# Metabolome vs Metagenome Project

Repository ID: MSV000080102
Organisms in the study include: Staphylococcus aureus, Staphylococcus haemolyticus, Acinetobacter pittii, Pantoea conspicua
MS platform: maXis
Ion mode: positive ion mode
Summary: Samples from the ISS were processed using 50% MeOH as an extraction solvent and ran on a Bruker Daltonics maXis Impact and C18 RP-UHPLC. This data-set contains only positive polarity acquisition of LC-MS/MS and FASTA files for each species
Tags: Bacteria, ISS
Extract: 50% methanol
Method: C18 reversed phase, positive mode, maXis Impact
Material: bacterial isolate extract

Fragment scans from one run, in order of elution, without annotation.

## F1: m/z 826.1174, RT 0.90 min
146.0602 40 | 188.0714 442 | 189.0738 54 | 205.0971 224 | 206.1004 22 | 540.0043 24 | 622.0292 999 | 623.0312 141

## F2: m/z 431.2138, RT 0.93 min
102.0567 75 | 116.0700 176 | 129.1018 227 | 144.0823 55 | 146.0603 359 | 159.1129 770 | 160.1133 75 | 171.1147 54
187.1094 165 | 188.0709 999 | 188.1045 62 | 189.0741 156 | 205.0980 255 | 209.0934 95 | 211.1079 52 | 226.1051 115
227.1026 324 | 275.0719 55

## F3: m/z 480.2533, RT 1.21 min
110.0702 158 | 112.0845 201 | 116.0734 128 | 120.0845 109 | 143.0789 135 | 152.0830 116 | 156.0887 106 | 175.1174 99
181.0964 323 | 191.0831 145 | 207.1007 118 | 208.1052 113 | 209.0919 125 | 219.1321 103 | 237.1369 117 | 255.1456 103
348.1705 121 | 480.2556 999

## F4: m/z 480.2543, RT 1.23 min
110.0692 184 | 115.0847 303 | 116.0698 217 | 120.0781 156 | 129.1008 196 | 136.0767 193 | 152.0844 251 | 181.0960 506
191.0805 172 | 209.0930 280 | 210.0968 142 | 237.1307 272 | 255.1441 252 | 348.1686 214 | 365.1869 183 | 383.2027 212
421.2034 195 | 480.2549 999

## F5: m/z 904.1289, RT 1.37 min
145.0487 43 | 182.0483 29 | 186.0803 66 | 261.1369 28 | 283.1060 907 | 284.1101 93 | 285.1128 47 | 301.1042 33
455.0816 29 | 474.2248 36 | 528.1485 34 | 587.6564 38 | 644.0081 999 | 644.1472 32 | 645.0126 166 | 646.1310 29
659.9263 32 | 900.4861 32

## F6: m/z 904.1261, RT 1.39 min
149.0284 38 | 276.1116 35 | 283.1054 917 | 284.1057 128 | 285.1517 38 | 286.1745 37 | 301.1199 28 | 352.1141 35
378.0604 32 | 486.5900 28 | 602.9977 28 | 610.1802 32 | 643.8622 28 | 644.0090 999 | 645.0165 86 | 646.0114 46
646.2301 38 | 712.3799 28

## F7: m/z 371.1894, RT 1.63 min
86.0960 144 | 129.1017 251 | 130.1029 35 | 132.1010 180 | 133.1048 33 | 141.1396 36 | 154.0836 384 | 155.0835 31
157.0990 31 | 169.1334 82 | 175.1105 96 | 181.0510 33 | 192.0870 40 | 197.0900 999 | 197.1290 568 | 198.0934 95
198.1317 47 | 235.0903 30

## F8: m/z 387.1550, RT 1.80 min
95.0587 108 | 98.9853 269 | 116.0878 109 | 167.0488 245 | 169.0673 211 | 185.0598 455 | 195.1104 108 | 203.0701 422
205.0860 137 | 207.0829 120 | 209.1298 125 | 213.0568 784 | 214.0583 244 | 221.0796 359 | 223.0983 119 | 231.0652 890
240.0709 365 | 249.0745 999

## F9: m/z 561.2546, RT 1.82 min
185.0592 89 | 203.0710 82 | 213.0551 408 | 221.0838 58 | 231.0656 803 | 232.0684 89 | 240.0703 191 | 249.0764 999
250.0778 85 | 267.0856 151 | 309.1088 164 | 344.1488 288 | 362.1583 372 | 363.1605 100 | 387.1543 578 | 388.1435 99
405.1650 508 | 406.1662 73

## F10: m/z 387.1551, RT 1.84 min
84.0818 92 | 86.0956 100 | 129.1048 121 | 159.0818 97 | 167.0474 290 | 169.0654 142 | 185.0582 399 | 195.1135 89
203.0696 362 | 205.0866 159 | 213.0556 481 | 221.0807 214 | 231.0652 684 | 240.0707 267 | 249.0764 999 | 250.0784 178
267.0869 94 | 344.1512 114

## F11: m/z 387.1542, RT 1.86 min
98.9852 177 | 116.9965 161 | 129.1019 212 | 132.1007 128 | 155.0804 153 | 167.0469 398 | 169.0643 169 | 183.1499 108
185.0585 659 | 187.0753 254 | 203.0708 764 | 207.0521 125 | 213.0563 704 | 221.0799 444 | 231.0656 999 | 232.0634 201
240.0708 428 | 249.0751 820

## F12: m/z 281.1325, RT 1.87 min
81.9600 160 | 86.0950 400 | 98.9861 436 | 126.0226 103 | 129.1016 130 | 132.1021 195 | 161.0196 127 | 167.0484 480
169.0649 178 | 185.0588 907 | 188.0784 111 | 189.0490 130 | 203.0701 999 | 204.0740 115 | 213.0567 701 | 221.0819 453
231.0664 633 | 249.0756 441

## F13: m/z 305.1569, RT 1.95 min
84.0797 113 | 103.0536 77 | 120.0803 149 | 127.0858 81 | 129.0676 79 | 140.0003 101 | 167.0085 84 | 167.0487 72
188.0668 101 | 203.0680 72 | 210.1580 72 | 213.0521 82 | 219.1132 74 | 227.1365 87 | 231.0626 75 | 238.1205 95
239.0663 78 | 305.1567 999

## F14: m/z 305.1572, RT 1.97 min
83.0586 89 | 84.0453 75 | 84.9602 103 | 88.0187 81 | 98.9833 81 | 129.1026 89 | 138.0203 81 | 144.0771 106
151.0177 80 | 152.0675 78 | 156.0311 90 | 167.0471 80 | 170.0615 86 | 182.0616 90 | 215.0332 143 | 217.0388 94
227.0749 78 | 305.1568 999

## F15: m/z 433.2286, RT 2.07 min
86.0953 95 | 87.0969 58 | 123.0792 56 | 127.0856 54 | 129.1042 59 | 136.0732 59 | 143.0365 99 | 161.0467 64
166.0919 56 | 171.0312 93 | 183.1150 50 | 201.1239 999 | 202.1262 138 | 205.1180 168 | 207.0581 91 | 229.1189 281
230.1212 50 | 294.1467 51

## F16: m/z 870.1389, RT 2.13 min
119.8600 42 | 131.0026 45 | 138.0530 46 | 178.0724 88 | 188.1059 49 | 194.0634 44 | 249.1201 197 | 250.1320 48
455.0415 43 | 546.8129 46 | 556.2526 48 | 627.6871 44 | 644.0092 999 | 644.1141 75 | 645.0168 218 | 646.0027 97
735.7927 47 | 774.8033 45

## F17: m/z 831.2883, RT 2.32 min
120.0438 219 | 126.0530 44 | 178.0727 999 | 179.0763 91 | 241.0844 71 | 277.1037 48 | 295.0942 72 | 296.0977 58
297.1087 361 | 298.1116 75 | 343.1132 83 | 388.1328 44 | 472.1541 87 | 483.0618 42 | 517.1755 122 | 636.2127 48
654.2227 188 | 655.2217 37

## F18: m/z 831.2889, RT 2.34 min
120.0440 173 | 138.0569 52 | 178.0727 999 | 179.0760 92 | 189.0880 30 | 241.0807 41 | 295.0948 114 | 296.0987 33
297.1092 264 | 298.1101 30 | 343.1169 44 | 472.1539 44 | 473.1604 32 | 483.0661 52 | 517.1755 75 | 636.2103 46
654.2221 130 | 655.2236 60

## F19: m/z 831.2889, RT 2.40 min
120.0441 160 | 138.0569 43 | 178.0730 999 | 179.0743 61 | 241.0796 59 | 277.1043 45 | 295.0943 324 | 296.0968 87
297.1090 382 | 298.1099 41 | 343.1126 63 | 388.1393 41 | 472.1556 69 | 517.1746 129 | 518.1779 40 | 654.2235 151
655.2246 57 | 831.2841 41

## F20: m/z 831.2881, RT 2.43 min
120.0457 81 | 138.0555 88 | 168.0653 37 | 171.0762 42 | 178.0727 410 | 186.0787 57 | 241.0804 54 | 259.0925 45
295.0941 999 | 296.0960 173 | 297.1096 106 | 313.1093 40 | 343.1135 56 | 388.1311 44 | 472.1579 51 | 517.1761 112
654.2249 63 | 829.2694 83

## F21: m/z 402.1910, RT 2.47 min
84.0767 305 | 86.0929 431 | 110.0658 206 | 116.0641 360 | 129.0963 999 | 130.0440 442 | 145.0536 221 | 151.0789 236
173.0487 182 | 195.1033 302 | 203.0915 194 | 209.0819 345 | 217.1090 625 | 226.1067 240 | 231.0873 257 | 240.1226 176
244.1175 244 | 258.1311 181

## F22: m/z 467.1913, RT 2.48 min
86.0916 999 | 120.0743 436 | 127.0808 335 | 129.0953 367 | 136.0699 554 | 143.0754 162 | 143.1114 410 | 145.0546 578
165.0492 215 | 167.0757 155 | 173.0480 589 | 182.0735 163 | 226.1091 319 | 240.1210 155 | 251.0903 176 | 258.1314 257
295.1497 184 | 297.0926 170

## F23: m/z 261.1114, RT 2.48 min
60.0006 58 | 86.0541 56 | 86.0911 113 | 91.0498 84 | 103.0482 174 | 104.0529 64 | 109.9833 56 | 120.0752 999
121.0774 123 | 158.0872 70 | 160.1063 132 | 170.0606 415 | 170.0892 85 | 187.1151 190 | 188.0997 60 | 215.1065 94
236.9358 64 | 252.0497 61

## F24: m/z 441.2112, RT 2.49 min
84.0745 184 | 86.0566 194 | 102.0520 157 | 127.0815 292 | 129.0961 329 | 130.0452 155 | 141.0945 160 | 155.0739 171
171.0695 318 | 175.1105 176 | 187.0611 215 | 201.1154 268 | 209.0824 150 | 213.1132 999 | 214.1154 221 | 243.0752 223
244.1153 164 | 439.0822 249

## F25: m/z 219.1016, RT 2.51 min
85.0359 47 | 91.0484 66 | 93.0647 51 | 103.0481 234 | 104.0547 60 | 105.0625 42 | 110.0641 32 | 113.0280 194
118.0580 48 | 120.0742 999 | 121.0767 83 | 128.0518 126 | 129.0619 39 | 130.0607 34 | 146.0897 177 | 156.0711 33
192.1032 34 | 219.0988 50

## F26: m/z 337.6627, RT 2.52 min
84.0756 989 | 86.0910 478 | 120.0726 319 | 129.0949 999 | 130.0943 221 | 139.1166 211 | 153.0936 442 | 167.1067 199
201.0945 488 | 205.0880 199 | 209.0822 299 | 222.1131 250 | 223.0973 200 | 227.0933 228 | 229.0872 209 | 240.1204 991
258.1320 350 | 284.1475 363

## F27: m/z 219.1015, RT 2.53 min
91.0511 161 | 93.0628 75 | 103.0476 301 | 104.0528 35 | 105.0630 61 | 113.0275 202 | 115.0479 34 | 118.0578 37
119.0658 35 | 120.0744 999 | 121.0762 120 | 128.0521 141 | 129.0625 80 | 130.0577 31 | 131.0413 32 | 131.0651 44
146.0888 201 | 156.0727 41

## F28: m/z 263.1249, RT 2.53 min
84.0756 175 | 85.0792 134 | 86.0538 116 | 96.0466 186 | 103.0489 126 | 104.0489 114 | 110.0669 324 | 120.0739 999
121.0745 126 | 129.0984 127 | 132.0761 178 | 137.9803 164 | 149.0990 186 | 170.0597 219 | 187.1141 145 | 203.0742 152
244.1207 129 | 263.1210 155

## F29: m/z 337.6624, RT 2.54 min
84.0762 773 | 86.0909 332 | 111.0822 247 | 120.0753 320 | 129.0948 999 | 141.0946 307 | 153.0930 634 | 167.1084 292
181.0873 319 | 181.1271 303 | 201.0947 504 | 205.0840 277 | 209.0826 324 | 213.1127 267 | 240.1213 615 | 258.1304 338
284.1454 446 | 296.1449 409

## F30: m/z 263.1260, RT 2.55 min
84.0772 188 | 92.0458 152 | 93.0660 119 | 95.0460 109 | 103.0492 157 | 108.0504 115 | 108.0794 140 | 110.0657 294
120.0745 999 | 129.0936 112 | 147.0398 112 | 157.1040 109 | 177.0367 232 | 197.1142 110 | 205.0860 127 | 234.9449 131
237.0664 112 | 255.0896 121

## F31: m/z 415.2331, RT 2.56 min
86.0919 330 | 116.0647 928 | 120.0739 109 | 127.0798 72 | 129.0942 91 | 155.1091 69 | 159.1046 412 | 160.1081 61
173.1194 504 | 174.1221 73 | 183.1038 824 | 184.1054 101 | 187.0619 68 | 187.0980 89 | 201.1136 999 | 202.1170 76
215.1282 197 | 282.1671 287

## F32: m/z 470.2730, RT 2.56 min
86.0912 51 | 126.0481 31 | 129.0959 38 | 130.0424 151 | 143.0733 37 | 147.0690 445 | 171.0676 33 | 183.1404 999
184.1426 82 | 211.1330 521 | 212.1369 84 | 226.1045 35 | 260.1476 234 | 324.2124 40 | 340.1687 29 | 357.1949 282
358.1965 51 | 470.2701 154

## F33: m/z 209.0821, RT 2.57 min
79.0509 64 | 84.9565 49 | 91.0530 37 | 93.0633 52 | 94.0621 37 | 97.0723 39 | 99.0368 40 | 103.0493 359
104.9507 38 | 105.0648 37 | 107.0438 56 | 120.0742 999 | 121.0164 45 | 121.0761 160 | 141.0186 39 | 166.0789 49
166.9537 38 | 184.0667 43

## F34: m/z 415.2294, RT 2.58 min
84.0759 56 | 86.0906 443 | 116.0631 999 | 117.0654 77 | 120.0707 50 | 129.0947 118 | 159.1030 473 | 173.1183 638
174.1215 63 | 183.1017 708 | 184.1056 100 | 187.0964 62 | 201.1113 718 | 202.1153 63 | 215.1278 141 | 226.1049 49
282.1632 265 | 283.1670 43

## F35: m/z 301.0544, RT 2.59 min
84.0383 276 | 110.0628 364 | 128.0626 247 | 129.0955 279 | 130.0573 280 | 134.0504 553 | 140.0400 305 | 141.0136 923
145.0499 263 | 152.0607 274 | 159.0230 999 | 166.0622 518 | 177.0324 858 | 193.0036 525 | 195.0430 691 | 216.0194 311
283.0884 263 | 301.0532 562

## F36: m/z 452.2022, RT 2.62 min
84.0732 170 | 86.0902 192 | 115.0781 173 | 129.0930 640 | 133.0520 625 | 153.0925 381 | 181.0845 391 | 233.1140 181
240.1171 295 | 245.0789 999 | 246.0829 145 | 258.1255 164 | 261.1045 134 | 262.1486 172 | 351.1791 166 | 355.1718 319
415.1697 160 | 438.2057 171

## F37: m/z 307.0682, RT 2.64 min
93.0281 284 | 95.0540 202 | 96.0629 203 | 108.0376 309 | 120.0372 506 | 122.0651 183 | 123.0720 568 | 124.0791 999
136.0310 340 | 148.0428 178 | 159.0020 148 | 177.0135 205 | 183.9964 327 | 186.0221 487 | 204.0326 479 | 213.1026 363
241.0948 715 | 307.0683 524

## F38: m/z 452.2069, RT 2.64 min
86.0914 194 | 116.0654 171 | 127.0789 184 | 129.0943 898 | 130.0966 194 | 133.0534 745 | 136.0685 163 | 153.0936 390
181.0876 386 | 183.1383 164 | 226.1077 172 | 233.1165 229 | 240.1208 224 | 245.0818 999 | 246.0848 235 | 355.1759 278
358.1578 271 | 415.1758 221

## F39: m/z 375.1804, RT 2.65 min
84.0758 185 | 86.0897 98 | 102.0471 135 | 110.0644 173 | 127.0793 206 | 129.0950 999 | 132.0730 130 | 153.0929 187
159.0803 262 | 181.0345 126 | 185.0851 119 | 188.0590 445 | 199.0436 302 | 199.1032 96 | 226.1006 106 | 230.0570 109
301.0860 134 | 373.1936 128

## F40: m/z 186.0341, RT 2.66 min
80.0068 99 | 89.0091 108 | 91.0503 160 | 98.0140 140 | 103.0486 999 | 104.0541 404 | 105.0610 120 | 107.0189 458
110.9694 90 | 116.0248 202 | 121.0151 241 | 130.0224 146 | 131.0448 141 | 159.0029 282 | 177.0148 368 | 178.0174 119
178.0703 95 | 184.0727 77

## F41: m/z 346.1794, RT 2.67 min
86.0910 100 | 110.0657 97 | 115.0457 48 | 116.0654 49 | 120.0766 85 | 128.0644 69 | 129.0957 131 | 130.0605 67
132.0965 69 | 141.0946 181 | 142.0805 49 | 155.1087 57 | 170.0689 112 | 183.1040 51 | 187.0985 999 | 188.1024 95
201.1127 58 | 285.1136 53

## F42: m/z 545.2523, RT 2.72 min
127.0799 276 | 129.0955 200 | 155.0740 476 | 171.0684 276 | 183.1412 154 | 205.0862 409 | 233.0810 999 | 234.0821 188
235.0977 412 | 253.1056 635 | 263.0896 534 | 281.0988 681 | 282.1020 176 | 346.1583 518 | 347.1613 161 | 376.1656 237
394.1770 302 | 461.2155 376

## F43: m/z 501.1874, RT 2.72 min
86.0561 322 | 101.0655 260 | 115.0814 280 | 127.0806 254 | 129.0613 267 | 129.0953 742 | 133.0540 288 | 143.0749 281
143.1106 266 | 158.0840 289 | 171.0681 570 | 183.1143 934 | 209.0817 280 | 211.1337 269 | 213.0728 260 | 227.1023 776
255.0954 999 | 501.1843 670

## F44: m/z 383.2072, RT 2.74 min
86.0908 33 | 101.0672 31 | 110.0650 34 | 116.0635 115 | 120.0734 78 | 125.0680 28 | 127.0798 999 | 128.0810 53
129.0957 56 | 130.0567 29 | 130.0789 35 | 155.0730 738 | 156.0726 64 | 183.1401 53 | 236.0951 30 | 240.1231 29
240.1562 35 | 313.0862 31

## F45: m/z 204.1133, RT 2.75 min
88.9956 33 | 92.0194 58 | 96.1204 34 | 102.9882 38 | 103.0406 34 | 115.0470 34 | 119.0281 422 | 127.0104 33
134.0089 32 | 136.0544 999 | 137.0537 121 | 142.0563 31 | 144.0307 36 | 148.0518 157 | 149.0565 50 | 165.1241 48
185.0301 34 | 193.0183 40

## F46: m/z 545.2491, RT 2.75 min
84.0732 400 | 86.0562 414 | 127.0805 405 | 129.0959 619 | 155.0737 799 | 171.0673 766 | 205.0846 732 | 211.1335 502
233.0792 999 | 235.0948 499 | 253.1037 862 | 263.0865 740 | 268.1490 354 | 281.0962 566 | 313.0894 479 | 331.0983 586
346.1553 743 | 461.2149 615

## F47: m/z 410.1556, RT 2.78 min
84.0725 119 | 91.0470 100 | 110.0623 144 | 119.0399 179 | 120.0701 196 | 125.0622 112 | 129.0914 106 | 132.0889 189
136.0646 999 | 143.1054 171 | 163.0762 124 | 169.1183 130 | 171.0650 100 | 201.1051 516 | 202.1116 148 | 211.1236 135
247.1082 367 | 262.0467 131

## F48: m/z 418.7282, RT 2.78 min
84.0738 64 | 86.0883 61 | 110.0616 70 | 120.0680 97 | 129.0914 125 | 147.1005 54 | 155.0686 97 | 157.1192 92
169.1193 159 | 171.0966 55 | 183.1321 156 | 197.1114 85 | 199.0921 64 | 211.1253 999 | 212.1295 81 | 244.1447 130
296.1713 62 | 341.1868 155

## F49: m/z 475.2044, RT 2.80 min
115.0752 90 | 116.0578 276 | 127.0728 130 | 129.0880 110 | 136.0612 693 | 155.0676 125 | 169.1168 777 | 171.0580 147
197.1085 688 | 198.1104 98 | 233.1038 999 | 234.1091 124 | 261.0969 475 | 262.0980 91 | 279.1063 266 | 360.1545 150
376.1461 230 | 475.2024 130

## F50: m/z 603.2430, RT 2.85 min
86.0893 149 | 115.0778 131 | 116.0639 210 | 120.0722 146 | 129.0947 306 | 143.0717 152 | 147.0677 487 | 155.0714 208
171.0665 504 | 183.1387 999 | 184.1400 257 | 211.1311 490 | 226.1046 261 | 227.0882 158 | 260.1442 340 | 263.1221 177
357.1897 769 | 489.2052 135

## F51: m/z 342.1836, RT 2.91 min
84.0457 165 | 84.0748 271 | 110.0662 152 | 113.0998 106 | 116.0656 101 | 129.0964 84 | 136.0676 86 | 141.0949 274
145.0417 108 | 152.1354 164 | 169.0878 141 | 170.0957 85 | 181.0866 145 | 197.1539 300 | 202.0970 157 | 225.1487 999
226.1488 142 | 324.1717 93

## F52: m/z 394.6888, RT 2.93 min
84.0404 372 | 86.0913 366 | 102.0499 303 | 110.0642 191 | 112.0809 477 | 120.0726 339 | 129.0954 329 | 132.0947 388
157.1015 238 | 195.0679 184 | 199.0976 434 | 211.1300 244 | 241.1165 999 | 243.1215 274 | 258.1403 543 | 269.1098 569
286.1359 649 | 371.2194 568

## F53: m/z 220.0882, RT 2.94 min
87.0216 202 | 96.0751 339 | 101.0627 104 | 102.0486 102 | 104.0461 606 | 109.9887 115 | 110.0680 112 | 120.0471 102
126.0843 999 | 127.0871 102 | 130.0665 115 | 133.0240 857 | 134.0266 177 | 135.0247 125 | 150.0502 284 | 152.0551 116
172.0874 452 | 181.0749 106

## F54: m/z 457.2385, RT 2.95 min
84.0396 99 | 102.0477 94 | 169.1238 597 | 170.1260 75 | 181.0873 999 | 182.0903 114 | 197.1170 236 | 199.0970 554
200.0999 61 | 209.0800 746 | 210.0830 82 | 227.0891 229 | 231.1566 287 | 280.1487 111 | 308.1422 47 | 326.1516 45
328.2030 103 | 457.2396 46

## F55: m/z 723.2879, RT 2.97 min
169.1233 193 | 183.1391 179 | 187.0955 112 | 197.1167 467 | 211.1322 122 | 280.1502 228 | 310.1935 115 | 316.1323 173
351.2182 153 | 379.2111 528 | 429.2074 117 | 478.2724 225 | 526.2551 565 | 624.2237 219 | 625.2316 114 | 625.3179 510
626.3200 121 | 723.2878 999

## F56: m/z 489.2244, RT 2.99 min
84.0398 157 | 86.0906 599 | 102.0492 152 | 110.0641 244 | 120.0729 407 | 129.0936 380 | 143.1105 152 | 148.0524 218
155.1082 167 | 171.0667 146 | 201.1116 999 | 202.1114 145 | 211.1329 158 | 226.1033 257 | 229.1024 311 | 245.1002 289
260.1787 189 | 261.1280 345

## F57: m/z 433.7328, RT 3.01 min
86.0906 474 | 110.0650 239 | 115.0793 258 | 120.0734 317 | 129.0946 328 | 141.0941 200 | 155.0728 319 | 158.0828 192
169.1239 373 | 175.1091 446 | 181.0886 335 | 201.1119 999 | 202.1139 192 | 203.1261 276 | 209.0821 284 | 229.1066 280
354.1919 223 | 428.2376 512

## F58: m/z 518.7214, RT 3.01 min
84.0751 392 | 86.0910 364 | 120.0732 957 | 127.0796 364 | 129.0602 716 | 129.0951 893 | 130.0792 459 | 133.0525 999
147.1046 597 | 155.0721 592 | 171.0674 424 | 182.0358 439 | 183.1400 451 | 189.0754 643 | 230.1033 394 | 240.0846 820
244.0785 744 | 258.0928 429

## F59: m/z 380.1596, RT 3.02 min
84.0754 127 | 110.0632 223 | 111.0681 112 | 115.0819 115 | 116.0629 160 | 120.0732 681 | 121.0770 130 | 124.0652 111
129.0958 244 | 130.0784 110 | 141.0962 130 | 170.0493 125 | 170.0730 129 | 172.0628 128 | 187.0964 999 | 223.1357 116
240.1163 133 | 323.1324 126

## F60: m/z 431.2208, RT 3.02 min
86.0907 279 | 116.0635 34 | 120.0728 69 | 129.0952 35 | 141.0937 67 | 155.0733 46 | 155.1092 138 | 169.0879 38
181.0853 41 | 183.1022 66 | 184.0878 66 | 199.1705 39 | 201.1124 999 | 202.1148 113 | 203.1269 216 | 217.1189 53
229.1057 225 | 297.1670 41

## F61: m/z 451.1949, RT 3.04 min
86.0554 92 | 86.0914 87 | 110.0655 94 | 120.0738 283 | 129.0956 119 | 141.0601 145 | 142.0421 123 | 143.1109 124
159.0684 999 | 166.0777 216 | 167.0782 79 | 171.0667 107 | 187.0615 723 | 241.1075 122 | 265.1397 255 | 382.1760 90
393.1882 81 | 451.1913 181

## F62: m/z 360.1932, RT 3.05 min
86.0920 422 | 110.0647 846 | 116.0633 286 | 118.0630 295 | 120.0739 380 | 129.0940 447 | 132.0959 638 | 146.0516 364
175.1128 397 | 183.1016 374 | 188.0621 364 | 200.1264 311 | 201.1146 999 | 229.1050 280 | 247.1143 880 | 252.0870 282
299.1224 332 | 302.1570 265

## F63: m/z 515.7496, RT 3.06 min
86.0915 366 | 120.0754 210 | 129.0961 730 | 133.0549 999 | 155.0735 266 | 171.1047 370 | 181.0892 329 | 187.1358 434
197.1195 243 | 199.0985 370 | 203.0935 196 | 226.1090 240 | 231.0848 345 | 244.1191 361 | 327.1483 185 | 345.1590 214
444.2220 195 | 474.1997 213

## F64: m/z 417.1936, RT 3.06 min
86.0911 59 | 116.0648 172 | 120.0752 307 | 127.0805 999 | 128.0823 123 | 136.0697 62 | 155.0743 711 | 156.0743 54
173.1211 89 | 188.0616 52 | 201.1131 166 | 217.1226 117 | 229.1058 51 | 255.0538 250 | 256.0598 51 | 263.1234 59
274.1422 57 | 302.1346 78

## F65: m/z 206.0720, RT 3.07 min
89.0321 69 | 91.0502 141 | 103.0494 48 | 105.0682 61 | 115.0488 283 | 117.0522 234 | 118.0591 502 | 119.0636 97
130.0589 999 | 131.0641 257 | 132.0733 177 | 142.0600 234 | 143.0654 245 | 144.0730 118 | 146.0522 150 | 160.0684 97
170.0529 256 | 188.0603 55

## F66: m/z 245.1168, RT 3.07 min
91.0496 38 | 98.0538 67 | 103.0491 122 | 105.0647 33 | 112.0211 41 | 120.0751 516 | 121.0781 42 | 125.0645 36
126.0722 38 | 137.0639 53 | 148.0697 41 | 153.0594 186 | 154.0669 999 | 155.0699 81 | 172.1047 233 | 217.1236 100
228.0887 42 | 245.1176 108

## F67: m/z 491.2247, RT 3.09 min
102.0504 58 | 110.0644 48 | 120.0743 150 | 129.0946 132 | 155.0724 52 | 166.0789 71 | 171.0678 57 | 172.1034 53
181.0887 92 | 201.1135 223 | 209.0807 53 | 217.1220 148 | 229.1075 53 | 245.1163 593 | 246.1179 142 | 263.1255 999
264.1275 178 | 265.1286 62

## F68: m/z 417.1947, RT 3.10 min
84.0758 213 | 86.0917 118 | 110.0652 155 | 116.0642 197 | 120.0742 484 | 127.0802 999 | 128.0820 113 | 129.0939 180
155.0736 934 | 155.1063 99 | 159.0811 171 | 167.0742 100 | 188.0614 175 | 201.1138 170 | 217.1219 98 | 245.1149 130
263.1245 156 | 302.1331 198

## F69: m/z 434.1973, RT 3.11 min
84.0386 101 | 84.0767 121 | 110.0649 999 | 120.0734 197 | 129.0952 773 | 166.0518 138 | 176.1092 166 | 181.0511 136
207.1392 213 | 221.1282 109 | 226.1062 306 | 235.1057 188 | 244.1156 123 | 251.1354 176 | 263.1250 612 | 264.1270 131
337.1311 97 | 355.1405 120

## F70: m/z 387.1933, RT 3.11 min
84.0756 221 | 104.0465 202 | 110.0638 154 | 118.0792 744 | 129.0951 999 | 153.0936 540 | 167.1103 158 | 175.0985 309
181.1257 183 | 201.0951 765 | 217.1250 208 | 227.0901 147 | 229.0887 374 | 230.0909 158 | 240.1209 335 | 258.1302 152
296.1439 188 | 355.1814 156

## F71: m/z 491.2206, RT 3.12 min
84.0766 220 | 102.0493 197 | 110.0640 235 | 120.0754 258 | 129.0946 204 | 136.0698 305 | 155.0739 220 | 167.0686 218
181.0892 218 | 183.1395 526 | 189.0771 210 | 201.1116 276 | 209.0781 196 | 227.0798 217 | 233.1165 281 | 263.1233 999
264.1278 198 | 279.1191 185

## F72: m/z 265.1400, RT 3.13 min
91.0490 70 | 93.0657 115 | 103.0486 180 | 105.0685 61 | 107.0438 101 | 109.0691 67 | 120.0741 999 | 121.0775 114
131.0394 67 | 144.0893 69 | 146.0334 75 | 166.0762 141 | 188.0356 65 | 198.0719 89 | 207.0456 68 | 218.0665 62
225.0612 87 | 237.0869 84

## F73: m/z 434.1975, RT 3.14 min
84.0756 195 | 86.0916 139 | 110.0648 999 | 115.0770 108 | 120.0735 197 | 129.0950 765 | 130.0977 105 | 166.0532 215
176.1108 194 | 195.1006 96 | 226.1046 184 | 234.1125 109 | 235.1094 118 | 244.1151 104 | 251.1375 203 | 263.1250 448
264.1279 101 | 355.1407 103

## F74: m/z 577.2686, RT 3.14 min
86.0913 592 | 104.0469 146 | 120.0750 276 | 129.0954 156 | 143.1106 168 | 163.0625 380 | 171.0676 216 | 189.0599 927
199.1695 259 | 201.1130 269 | 274.1424 269 | 276.0877 141 | 276.1390 216 | 277.1019 157 | 302.1364 999 | 303.1371 245
304.1331 158 | 387.2227 192
